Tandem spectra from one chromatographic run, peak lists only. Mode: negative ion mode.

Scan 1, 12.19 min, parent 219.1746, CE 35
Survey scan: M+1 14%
78.958 [1] / 219.175 [100]

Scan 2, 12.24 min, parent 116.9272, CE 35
60.992 [2] / 72.968 [1]
73.028 [1] / 99.924 [19]
116.927 [100]

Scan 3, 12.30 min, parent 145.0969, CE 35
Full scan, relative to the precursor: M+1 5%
56.994 [3] / 83.049 [1]
101.059 [1] / 102.055 [1]
128.034 [1] / 145.097 [100]

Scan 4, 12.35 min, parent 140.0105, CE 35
58.900 [4] / 74.992 [44]
78.958 [100] / 140.010 [7]

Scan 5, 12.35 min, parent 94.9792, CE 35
76.969 [100] / 76.989 [1]
94.979 [54]

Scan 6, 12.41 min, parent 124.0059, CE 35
52.068 [21] / 75.079 [30]
79.956 [50] / 124.006 [100]

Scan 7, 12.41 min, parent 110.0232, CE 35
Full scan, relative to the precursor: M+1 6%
61.427 [19] / 67.018 [100]
71.472 [25] / 89.819 [27]

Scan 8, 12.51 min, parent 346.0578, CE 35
53.037 [18] / 78.958 [34]
111.007 [100] / 128.034 [26]
172.040 [24] / 212.222 [27]
266.046 [27]

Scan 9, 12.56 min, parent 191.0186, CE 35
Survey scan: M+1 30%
57.033 [3] / 85.028 [29]
86.032 [4] / 87.007 [48]
88.011 [6] / 101.022 [1]
110.974 [2] / 111.007 [100]
111.036 [2] / 112.011 [16]
129.018 [6] / 130.021 [1]
173.008 [2] / 191.019 [7]

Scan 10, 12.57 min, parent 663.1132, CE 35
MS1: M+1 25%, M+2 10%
87.007 [2] / 110.023 [5]
111.007 [10] / 128.034 [3]
129.018 [2] / 166.047 [14]
168.027 [29] / 172.061 [1]
173.008 [2] / 192.027 [7]
194.042 [55] / 210.025 [2]
212.005 [2] / 212.040 [3]
213.000 [5] / 218.043 [1]
220.022 [6] / 236.056 [1]
238.033 [100] / 240.052 [2]
254.051 [2] / 256.031 [1]
262.034 [2] / 280.044 [3]
298.041 [3] / 324.032 [3]
342.044 [32] / 342.086 [1]

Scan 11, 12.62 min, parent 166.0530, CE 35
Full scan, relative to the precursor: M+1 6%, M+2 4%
60.992 [1] / 68.994 [15]
79.956 [35] / 80.964 [3]
122.031 [1] / 122.966 [2]
140.977 [1] / 166.053 [100]

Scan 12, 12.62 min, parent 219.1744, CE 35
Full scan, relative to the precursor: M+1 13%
215.034 [1] / 219.175 [100]

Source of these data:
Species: Mus musculus
Instrument: Thermo Q Exactive Orbitrap
Preparation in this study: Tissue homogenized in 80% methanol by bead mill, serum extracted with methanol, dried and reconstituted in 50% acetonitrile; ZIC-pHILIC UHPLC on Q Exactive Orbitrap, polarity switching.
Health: normal pregnancy (euglycemic)
Genotype: wild type dam
Time: embryonic day 15
Treatment: 13C-glucose infusion of dam for 3 hours
Material: fetal brain
Dataset: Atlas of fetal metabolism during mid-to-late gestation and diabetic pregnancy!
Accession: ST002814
